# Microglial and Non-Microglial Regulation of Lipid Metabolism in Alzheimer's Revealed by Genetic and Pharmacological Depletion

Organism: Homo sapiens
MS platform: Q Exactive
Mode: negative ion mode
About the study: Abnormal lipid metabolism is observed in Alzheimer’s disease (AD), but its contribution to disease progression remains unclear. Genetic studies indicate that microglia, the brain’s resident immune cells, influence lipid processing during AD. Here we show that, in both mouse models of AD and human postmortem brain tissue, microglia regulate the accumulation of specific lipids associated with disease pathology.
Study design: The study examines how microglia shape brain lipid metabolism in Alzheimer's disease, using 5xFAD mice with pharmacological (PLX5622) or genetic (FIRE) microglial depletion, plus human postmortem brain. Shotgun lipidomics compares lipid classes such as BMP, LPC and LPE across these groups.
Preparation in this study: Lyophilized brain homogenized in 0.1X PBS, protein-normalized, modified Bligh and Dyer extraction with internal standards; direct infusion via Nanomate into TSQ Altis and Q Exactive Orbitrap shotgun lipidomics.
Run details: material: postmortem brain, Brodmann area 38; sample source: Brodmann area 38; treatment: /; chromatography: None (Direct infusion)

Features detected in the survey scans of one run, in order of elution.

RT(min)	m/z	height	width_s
2.76	772.506	6.5e4	4
2.76	885.586	1.2e5	5
2.76	578.341	8.9e4	5
2.76	744.510	6.9e4	8
2.77	826.510	8.0e4	5
2.77	721.515	6.9e4	4
2.80	995.550	1.1e5	4
2.80	950.529	1.1e5	6
2.80	640.340	9.0e4	5
2.80	818.498	8.7e4	8
2.80	885.598	8.1e4	5
2.80	682.440	8.1e4	4
2.80	975.913	7.2e4	5
2.80	824.570	7.1e4	8
2.80	822.573	7.0e4	3
2.80	738.954	6.4e4	5
2.80	979.556	6.4e4	4
2.80	804.560	5.9e4	6
2.81	580.358	1.3e5	9
2.81	608.947	1.2e5	4
2.81	619.377	9.0e4	4
2.81	660.442	8.6e4	3
2.81	906.513	7.5e4	7
2.82	827.557	1.2e5	16
2.82	890.593	1.2e5	7
2.82	916.843	8.1e4	13
2.82	559.467	6.8e4	7
2.83	604.357	1.1e5	31
2.83	820.579	9.5e4	6
2.83	759.973	8.9e4	13
2.83	862.646	8.2e4	8
2.84	718.998	1.4e5	3
2.84	629.368	1.4e5	11
2.84	563.518	1.4e5	18
2.84	724.522	1.3e5	3
2.84	700.410	1.2e5	8
2.84	699.490	1.1e5	7
2.84	857.460	1.0e5	8
2.84	808.924	9.3e4	4
2.84	581.509	5.9e4	3
2.85	723.490	1.4e5	8
2.85	760.543	1.3e5	7
2.85	587.366	1.2e5	17
2.85	720.853	1.0e5	26
2.85	592.561	9.6e4	17
2.85	770.564	7.9e4	3
2.88	885.496	1.5e5	6
2.88	788.574	1.4e5	6
2.88	901.536	1.1e5	6
2.88	982.834	1.1e5	3
2.88	610.445	9.9e4	7
2.88	950.529	9.7e4	7
2.88	958.533	9.5e4	9
2.88	870.468	9.0e4	3
2.89	905.510	1.3e5	8
2.89	844.598	1.1e5	4
2.89	790.931	9.4e4	6
2.89	868.942	7.1e4	4
2.89	876.928	6.2e4	3
2.90	773.988	7.6e4	7
2.90	870.614	6.8e4	10
2.91	715.500	1.3e5	15
2.91	724.522	1.2e5	3
2.91	586.346	8.9e4	17
2.91	870.550	7.5e4	8
2.91	827.450	7.3e4	6
2.91	721.456	7.1e4	4
2.92	596.385	8.7e4	7
2.93	593.445	6.9e4	3
2.93	794.499	6.6e4	4
2.93	751.521	5.6e4	4
2.94	565.514	8.5e4	5
2.94	817.528	7.8e4	6
2.95	565.277	1.1e5	14
2.95	748.494	9.8e4	4
2.95	604.860	8.5e4	5
2.96	915.489	1.1e5	9
2.96	618.875	1.1e5	20
2.96	761.545	9.1e4	15
2.96	826.426	8.9e4	4
2.96	699.490	8.9e4	6
2.96	759.471	8.4e4	4
2.96	615.253	7.5e4	10
2.96	583.452	6.8e4	4
2.97	601.491	1.5e5	4
2.97	709.456	1.4e5	4
2.97	630.535	1.3e5	4
2.97	729.009	1.3e5	7
2.97	859.925	1.2e5	6
2.97	607.467	1.2e5	10
2.97	559.467	1.1e5	7
2.97	818.498	1.1e5	4
2.97	982.835	1.1e5	4
2.97	714.465	9.7e4	5
2.97	931.629	9.6e4	10
2.97	834.784	9.6e4	8
2.97	766.564	9.5e4	9
2.97	681.467	9.3e4	14
2.97	608.946	9.3e4	7
2.97	870.938	9.3e4	3
2.97	974.822	8.9e4	6
2.97	686.851	8.7e4	8
2.97	847.544	8.5e4	5
2.97	802.509	8.5e4	6
2.97	867.511	8.4e4	7
2.97	665.562	7.0e4	3
2.97	678.902	6.5e4	3
2.97	890.593	5.4e4	4
2.97	926.924	1.5e5	8
2.97	749.472	1.4e5	4
2.97	894.616	1.2e5	16
2.97	834.261	1.1e5	12
2.97	824.570	9.7e4	20
2.97	958.534	9.4e4	6
2.97	936.929	9.2e4	7
2.97	732.475	9.0e4	9
2.97	934.533	9.0e4	4
2.97	582.875	8.3e4	5
2.97	567.530	8.3e4	4
2.97	976.921	6.9e4	7
3.00	766.509	9.0e4	10
3.01	780.574	1.0e5	5
3.01	724.522	7.3e4	3
3.02	975.773	1.4e5	3
3.02	840.525	1.0e5	13
3.02	680.950	9.6e4	8
3.02	813.576	8.4e4	11
3.02	773.546	7.9e4	7
3.02	868.512	7.3e4	3
3.02	721.456	6.6e4	6
3.02	751.521	5.8e4	3
3.03	765.560	1.5e5	11
3.03	788.574	1.4e5	9
3.03	770.525	1.4e5	5
3.03	794.525	1.3e5	3
3.03	640.340	1.3e5	8
3.03	872.530	1.2e5	3
3.03	877.619	1.2e5	3
3.03	875.603	1.2e5	9
3.03	744.510	1.1e5	17
3.03	592.561	1.1e5	7
3.03	617.941	1.0e5	6
3.03	826.509	1.0e5	13
3.03	785.509	9.3e4	9
3.03	772.981	9.1e4	7
3.03	585.483	8.9e4	5
3.03	822.572	8.0e4	7
3.03	753.556	7.9e4	4
3.03	862.588	7.8e4	2
3.04	641.942	9.6e4	4
3.04	709.456	7.6e4	5
3.04	798.556	6.9e4	6
3.04	938.824	8.1e4	10
3.07	690.938	1.5e5	4
3.07	558.950	1.4e5	7
3.07	580.958	1.3e5	6
3.07	773.486	1.3e5	14
3.07	859.926	1.3e5	9
3.07	610.445	1.2e5	10
3.07	808.924	9.8e4	8
3.08	634.942	1.5e5	7
3.08	907.525	1.5e5	9
3.08	922.648	1.2e5	11
3.08	783.494	1.2e5	3
3.08	760.941	1.1e5	16
3.08	658.943	1.1e5	4
3.08	915.489	1.1e5	5
3.08	762.514	1.0e5	12
3.08	645.906	9.8e4	2
3.08	868.943	9.6e4	5
3.08	974.822	9.1e4	2
3.08	780.584	9.0e4	3
3.08	615.253	8.1e4	6
3.08	834.786	7.6e4	4
3.08	752.842	7.4e4	3
3.08	976.415	6.9e4	3
3.08	680.568	6.8e4	6
3.09	590.946	1.4e5	7
3.09	975.774	1.1e5	6
3.09	741.935	6.6e4	6
3.11	764.004	1.5e5	6
3.11	867.509	1.5e5	6
3.11	601.492	1.2e5	6
3.11	843.530	1.1e5	3
3.11	889.571	1.1e5	5
3.11	678.902	1.0e5	6
3.11	565.514	1.0e5	9
3.11	593.445	1.0e5	13
3.11	968.935	9.7e4	14
3.11	588.274	7.6e4	10
3.12	809.930	1.6e5	6
3.12	743.434	1.5e5	4
3.12	596.466	1.5e5	3
3.12	941.796	1.5e5	4
3.12	643.441	1.4e5	13
3.12	717.934	1.4e5	8
3.12	726.433	1.3e5	2
3.12	584.946	1.3e5	7
3.12	758.927	1.2e5	10
3.12	691.938	1.1e5	5
3.12	785.509	1.1e5	4
3.12	626.522	1.1e5	19
3.12	659.544	1.0e5	4
3.12	790.931	9.3e4	12
3.12	724.939	8.7e4	4
3.12	843.426	7.6e4	6
3.13	660.442	1.2e5	4
3.13	828.569	1.0e5	9
3.13	870.938	9.7e4	8
3.13	975.532	7.9e4	5
3.13	586.345	7.5e4	4
3.14	876.928	9.1e4	3
3.14	926.418	7.2e4	4
3.14	699.490	6.6e4	5
3.14	640.340	5.1e4	3
3.16	751.521	6.0e4	3
3.16	630.371	4.8e4	5
3.17	588.413	1.6e5	3
3.17	730.997	1.2e5	3
3.17	594.920	9.5e4	3
3.18	724.522	9.3e4	5
3.18	771.387	5.4e4	5
3.19	718.496	1.5e5	2
3.19	724.413	7.3e4	2
3.19	754.568	7.2e4	3
3.19	729.557	5.6e4	4
3.21	560.330	5.0e4	4
3.22	678.458	1.6e5	7
3.22	617.941	1.4e5	17
3.22	826.932	1.2e5	6
3.22	624.947	1.2e5	9
3.22	894.615	1.2e5	6
3.22	586.345	1.2e5	3
3.22	770.563	9.6e4	10
3.22	761.545	9.1e4	8
3.22	817.528	8.2e4	3
3.22	741.377	8.1e4	9
3.22	840.525	8.0e4	8
3.22	771.529	7.4e4	8
3.22	750.930	6.4e4	3
3.23	762.514	1.4e5	10
3.23	867.506	1.1e5	7
3.23	979.557	6.9e4	16
3.24	780.584	1.0e5	4
3.24	820.579	8.9e4	9
3.24	743.536	1.2e5	18
3.25	729.009	1.2e5	7
3.25	640.340	8.5e4	4
3.25	823.561	7.9e4	6
3.25	732.475	7.2e4	7
3.25	833.876	6.0e4	3
3.26	942.918	1.6e5	8
3.26	846.541	1.4e5	5
3.26	885.586	1.4e5	10
3.26	950.529	1.2e5	3
3.26	580.860	1.2e5	3
3.26	975.532	1.2e5	5
3.26	575.951	1.1e5	5
3.26	772.478	9.9e4	7
3.26	936.929	9.7e4	14
3.26	822.572	8.5e4	5
3.26	744.511	8.1e4	5
3.26	738.953	7.1e4	9
3.26	567.530	7.1e4	5
3.27	827.557	1.5e5	11
3.27	592.859	1.4e5	4
3.27	556.312	1.3e5	8
3.27	760.941	1.2e5	6
3.27	860.630	1.2e5	8
3.27	686.851	1.1e5	20
3.27	588.488	1.0e5	3
3.27	942.799	9.7e4	2
3.28	720.853	1.3e5	12
3.28	626.522	1.0e5	8
3.28	830.584	9.2e4	5
3.28	938.824	8.6e4	3
3.28	826.427	8.2e4	6
3.28	790.931	6.7e4	3
3.29	675.934	1.3e5	10
3.30	813.576	8.8e4	15
3.32	774.493	7.1e4	5
3.33	844.599	1.1e5	5
3.33	901.536	8.9e4	5
3.33	922.648	8.8e4	2
3.33	876.928	7.2e4	7
3.34	788.574	1.1e5	12
3.34	588.488	9.8e4	4
3.34	565.278	8.4e4	6
3.34	840.525	7.5e4	6
3.34	730.479	7.5e4	7
3.34	759.495	6.8e4	5
3.35	678.457	1.4e5	10
3.35	678.902	7.0e4	3
3.36	859.925	9.4e4	10
3.36	593.445	8.4e4	3
3.36	583.452	7.4e4	5
3.36	684.535	7.1e4	7
3.37	871.562	1.6e5	12
3.37	918.826	1.4e5	3
3.37	892.636	1.4e5	4
3.37	700.410	1.4e5	17
3.37	701.989	1.4e5	8
3.37	827.450	1.2e5	13
3.37	575.951	1.1e5	5
3.37	834.468	1.1e5	4
3.37	935.659	1.1e5	9
3.37	602.514	1.0e5	6
3.37	870.614	9.9e4	9
3.37	681.467	9.3e4	3
3.37	793.431	9.1e4	6
3.37	677.443	6.8e4	5
3.38	615.253	1.3e5	5
3.39	941.914	7.1e4	8
3.41	718.998	1.5e5	4
3.41	748.494	1.4e5	5
3.41	674.478	9.9e4	9
3.42	591.946	8.3e4	4
3.42	817.528	7.7e4	12
3.42	833.874	7.1e4	4
3.42	574.309	6.9e4	7
3.43	821.547	1.5e5	6
3.43	581.868	1.5e5	3
3.43	798.557	1.4e5	6
3.43	724.522	1.1e5	4
3.43	738.953	8.6e4	10
3.43	776.430	8.3e4	9
3.44	958.912	1.5e5	20
3.44	970.930	1.4e5	25
3.44	560.449	1.3e5	8
3.44	797.509	1.3e5	5
3.44	834.259	1.1e5	6
3.44	870.550	1.1e5	5
3.44	741.935	9.3e4	10
3.44	862.646	9.2e4	15
3.44	862.603	9.2e4	7
3.44	896.535	6.9e4	3
3.45	770.525	1.6e5	8
3.45	902.595	1.5e5	4
3.45	844.635	1.5e5	6
3.45	867.508	1.5e5	5
3.45	700.981	1.5e5	4
3.45	788.575	1.4e5	3
3.45	565.514	1.3e5	9
3.45	592.561	1.3e5	5
3.45	872.530	1.3e5	14
3.45	785.509	1.1e5	9
3.45	950.529	1.1e5	16
3.45	766.509	9.7e4	5
3.45	994.934	9.2e4	6
3.45	860.630	8.5e4	3
3.45	830.584	8.2e4	3
3.45	975.532	7.5e4	6
3.45	680.568	6.6e4	4
3.45	870.468	1.6e5	4
3.45	702.509	1.6e5	5
3.45	618.373	1.6e5	6
3.45	646.608	1.5e5	6
3.45	982.835	1.4e5	4
3.45	572.476	1.4e5	6
3.45	858.920	1.3e5	5
3.45	776.935	1.3e5	5
3.45	975.913	1.2e5	12
3.45	659.544	1.2e5	7
3.45	714.465	1.2e5	6
3.45	960.926	1.2e5	13
3.45	834.782	1.2e5	18
3.45	968.934	1.2e5	4
3.45	699.490	1.2e5	5
3.45	580.860	1.1e5	5
3.45	889.571	1.1e5	6
3.45	876.928	1.1e5	7
3.45	934.534	1.1e5	5
3.45	870.614	1.0e5	8
3.45	586.309	9.6e4	8
3.45	922.648	9.6e4	5
3.45	783.494	9.3e4	8
3.45	756.510	9.1e4	19
3.45	616.357	9.1e4	3
3.45	759.494	8.7e4	3
3.45	590.946	8.2e4	3
3.45	847.544	7.3e4	5
3.46	868.594	1.5e5	4
3.46	844.555	1.5e5	5
3.46	826.932	1.4e5	7
3.46	610.445	1.2e5	2
3.46	567.530	1.2e5	5
3.46	624.947	1.1e5	5
3.50	818.577	1.0e5	9
3.50	682.440	7.0e4	3
3.55	678.457	1.6e5	3
3.55	942.799	1.2e5	11
3.55	769.527	1.1e5	4
3.55	875.604	8.3e4	7
3.55	761.545	6.8e4	5
3.55	843.530	6.6e4	4
3.55	634.942	6.1e4	4
3.55	793.431	5.9e4	4
3.56	581.365	1.6e5	4
3.56	715.500	1.6e5	4
3.56	643.442	1.4e5	3
